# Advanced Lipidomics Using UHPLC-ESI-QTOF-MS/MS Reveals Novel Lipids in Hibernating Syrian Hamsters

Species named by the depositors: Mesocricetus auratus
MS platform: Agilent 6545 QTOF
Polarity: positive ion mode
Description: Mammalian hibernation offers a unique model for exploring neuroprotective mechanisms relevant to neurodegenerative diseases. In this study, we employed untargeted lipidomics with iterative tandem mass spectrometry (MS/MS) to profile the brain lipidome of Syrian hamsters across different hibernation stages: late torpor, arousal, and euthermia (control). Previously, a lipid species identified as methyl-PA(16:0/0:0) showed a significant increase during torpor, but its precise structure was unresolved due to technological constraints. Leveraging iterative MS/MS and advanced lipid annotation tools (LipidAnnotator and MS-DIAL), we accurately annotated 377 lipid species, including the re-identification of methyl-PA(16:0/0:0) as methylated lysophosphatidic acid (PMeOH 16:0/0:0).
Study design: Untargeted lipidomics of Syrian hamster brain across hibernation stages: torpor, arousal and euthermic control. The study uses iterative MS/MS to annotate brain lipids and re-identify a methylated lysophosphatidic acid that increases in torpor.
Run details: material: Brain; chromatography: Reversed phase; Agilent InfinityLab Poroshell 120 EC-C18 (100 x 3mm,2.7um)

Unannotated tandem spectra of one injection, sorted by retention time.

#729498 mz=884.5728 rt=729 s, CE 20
m/z	Int.
59.0612	100
185.0817	11
234.1580	13
532.2719	21
664.6605	15
668.5193	11
802.5692	56
803.5621	23
826.6708	14
884.5660	74

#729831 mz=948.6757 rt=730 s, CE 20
m/z	Int.
59.0600	100
60.0592	8
384.9483	6
456.9952	5
716.5197	3
850.6901	3
872.6549	21
873.6550	7
889.6740	4
930.8880	3

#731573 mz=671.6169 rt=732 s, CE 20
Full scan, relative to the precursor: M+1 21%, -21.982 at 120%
m/z	Int.
59.0617	1
89.0596	1
115.0761	1
195.1026	1
415.3225	1
524.4661	1
539.1919	1
595.3241	1
653.6307	1
671.6124	100

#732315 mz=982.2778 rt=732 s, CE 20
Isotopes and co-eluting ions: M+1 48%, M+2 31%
m/z	Int.
59.0600	69
221.0829	38
281.0526	20
295.1038	21
356.0716	18
429.0858	21
431.0870	39
503.1076	28
505.1080	21
982.2794	100

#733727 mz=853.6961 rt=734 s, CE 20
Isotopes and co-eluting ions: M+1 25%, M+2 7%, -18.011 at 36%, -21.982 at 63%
m/z	Int.
59.0607	4
512.7899	1
695.4078	1
853.6934	100

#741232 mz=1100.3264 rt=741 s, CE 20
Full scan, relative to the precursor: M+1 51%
m/z	Int.
59.0605	100
60.0647	13
680.4458	9
879.9447	7
925.0096	3
974.0995	3
990.9775	4
1070.9238	4
1082.1292	4
1100.3224	4

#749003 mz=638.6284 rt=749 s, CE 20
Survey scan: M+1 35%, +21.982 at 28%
m/z	Int.
59.0603	100
215.1650	4
255.2349	6
297.2774	3
323.0054	3
419.0514	2
455.3402	5
507.5762	2
620.6311	5

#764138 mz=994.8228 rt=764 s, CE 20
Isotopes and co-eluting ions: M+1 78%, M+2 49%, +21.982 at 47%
m/z	Int.
59.0603	31
64.9785	18
69.0328	37
121.1030	20
589.5596	30
615.5692	43
869.0182	24
874.8793	22
907.0015	18
994.8223	100

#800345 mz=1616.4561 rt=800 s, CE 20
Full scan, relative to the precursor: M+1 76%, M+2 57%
m/z	Int.
58.8883	3
59.0606	100
61.0607	4
1484.9092	3
1490.5942	3
1543.9819	5
1616.4503	10

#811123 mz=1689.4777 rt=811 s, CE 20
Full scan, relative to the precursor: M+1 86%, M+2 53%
m/z	Int.
55.4791	5
59.0610	100
59.2943	5
60.0632	4
123.9394	4
1513.7891	3
1613.9351	4
1629.8372	6
1645.4675	4
1689.4666	19
